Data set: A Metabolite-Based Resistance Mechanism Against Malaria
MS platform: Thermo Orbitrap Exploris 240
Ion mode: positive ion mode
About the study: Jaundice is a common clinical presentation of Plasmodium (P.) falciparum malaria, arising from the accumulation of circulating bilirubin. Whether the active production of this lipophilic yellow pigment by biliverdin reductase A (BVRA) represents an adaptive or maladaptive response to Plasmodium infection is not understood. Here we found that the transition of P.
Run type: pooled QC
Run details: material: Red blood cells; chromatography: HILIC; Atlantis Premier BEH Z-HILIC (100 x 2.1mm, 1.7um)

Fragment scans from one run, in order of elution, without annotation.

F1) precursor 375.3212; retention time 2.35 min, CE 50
{52.158, 93}
{67.574, 92}
{88.211, 88}
{102.344, 83}
{106.236, 92}
{106.488, 90}
{137.698, 95}
{271.194, 94}
{346.290, 100}
{356.181, 96}

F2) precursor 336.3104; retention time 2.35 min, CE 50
{214.743, 100}
{304.200, 78}

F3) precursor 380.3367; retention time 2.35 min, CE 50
{89.691, 74}
{120.237, 100}
{344.387, 75}
{356.295, 86}

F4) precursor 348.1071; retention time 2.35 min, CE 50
{134.061, 70}
{136.063, 100}
{177.019, 78}
{203.146, 67}

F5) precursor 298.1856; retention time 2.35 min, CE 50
{55.063, 83}
{102.934, 88}
{164.044, 85}
{283.326, 100}

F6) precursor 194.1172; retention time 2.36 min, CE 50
{58.065, 28}
{107.049, 25}
{135.044, 100}
{194.118, 69}

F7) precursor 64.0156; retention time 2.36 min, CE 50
{44.202, 100}

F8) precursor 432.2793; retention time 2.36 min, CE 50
{64.948, 81}
{74.027, 85}
{152.824, 88}
{405.245, 100}

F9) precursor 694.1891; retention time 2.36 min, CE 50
{365.772, 48}
{497.143, 80}
{498.157, 61}
{529.179, 50}
{557.166, 92}
{616.178, 100}

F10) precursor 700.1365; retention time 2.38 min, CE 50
{83.661, 77}
{88.136, 66}
{93.561, 68}
{94.515, 92}
{97.553, 66}
{151.201, 78}
{161.843, 86}
{213.343, 87}
{311.566, 87}
{386.225, 100}

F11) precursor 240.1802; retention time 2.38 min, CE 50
{55.702, 68}
{78.603, 100}
{84.056, 65}
{115.751, 77}
{119.000, 67}
{158.489, 78}
{188.460, 72}

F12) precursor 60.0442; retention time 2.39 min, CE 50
{42.034, 2}
{43.018, 36}
{60.044, 100}

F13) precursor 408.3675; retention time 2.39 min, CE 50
{63.372, 95}
{71.226, 85}
{89.991, 88}
{91.968, 100}
{104.841, 91}
{132.403, 92}
{374.133, 92}

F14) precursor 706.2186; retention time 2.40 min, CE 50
{172.131, 100}
{180.521, 83}
{317.126, 99}

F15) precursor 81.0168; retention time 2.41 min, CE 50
{47.989, 7}
{63.006, 8}
{65.994, 33}
{81.017, 100}

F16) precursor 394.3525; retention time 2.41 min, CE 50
{99.869, 44}
{134.096, 51}
{259.066, 45}
{394.347, 100}

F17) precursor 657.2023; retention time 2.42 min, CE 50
{94.158, 100}
{110.951, 86}
{118.641, 79}
{196.598, 79}
{259.974, 75}

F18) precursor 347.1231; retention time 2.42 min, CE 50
{52.865, 72}
{53.783, 66}
{56.282, 59}
{57.759, 71}
{83.612, 66}
{315.289, 80}
{347.126, 100}

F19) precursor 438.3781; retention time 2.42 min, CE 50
{76.879, 94}
{173.817, 100}
{363.123, 89}

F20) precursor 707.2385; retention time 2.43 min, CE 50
{95.447, 81}
{101.370, 95}
{142.404, 78}
{431.384, 100}

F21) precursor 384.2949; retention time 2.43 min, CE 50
{59.049, 88}
{73.987, 97}
{100.167, 88}
{109.733, 89}
{110.043, 94}
{114.448, 100}
{115.473, 92}
{128.270, 85}

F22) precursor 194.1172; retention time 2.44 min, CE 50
{58.065, 22}
{107.049, 17}
{129.108, 18}
{135.044, 100}
{194.117, 57}

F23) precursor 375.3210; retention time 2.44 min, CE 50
{73.083, 98}
{73.099, 91}
{142.424, 100}
{190.368, 87}
{343.661, 98}

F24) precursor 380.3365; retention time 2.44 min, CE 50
{89.272, 96}
{92.325, 93}
{150.313, 100}
{179.389, 96}
{197.354, 84}
{228.421, 99}
{234.214, 99}
{278.750, 82}

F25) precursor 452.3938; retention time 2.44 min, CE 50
{73.782, 64}
{74.120, 62}
{85.077, 73}
{114.423, 82}
{209.641, 80}
{224.797, 71}
{264.571, 100}

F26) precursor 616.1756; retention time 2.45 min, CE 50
{467.094, 2}
{468.102, 5}
{481.109, 2}
{482.118, 7}
{483.126, 11}
{496.134, 3}
{497.142, 38}
{498.149, 63}
{557.162, 66}
{616.175, 100}

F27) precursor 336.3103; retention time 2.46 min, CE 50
{50.929, 86}
{59.030, 100}
{79.573, 72}
{89.382, 80}
{143.315, 74}

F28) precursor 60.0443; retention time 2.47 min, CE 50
{42.034, 1}
{43.018, 36}
{60.044, 100}

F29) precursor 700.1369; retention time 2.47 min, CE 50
{90.114, 100}
{173.500, 96}

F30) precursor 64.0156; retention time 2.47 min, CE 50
{40.533, 100}
{42.697, 100}
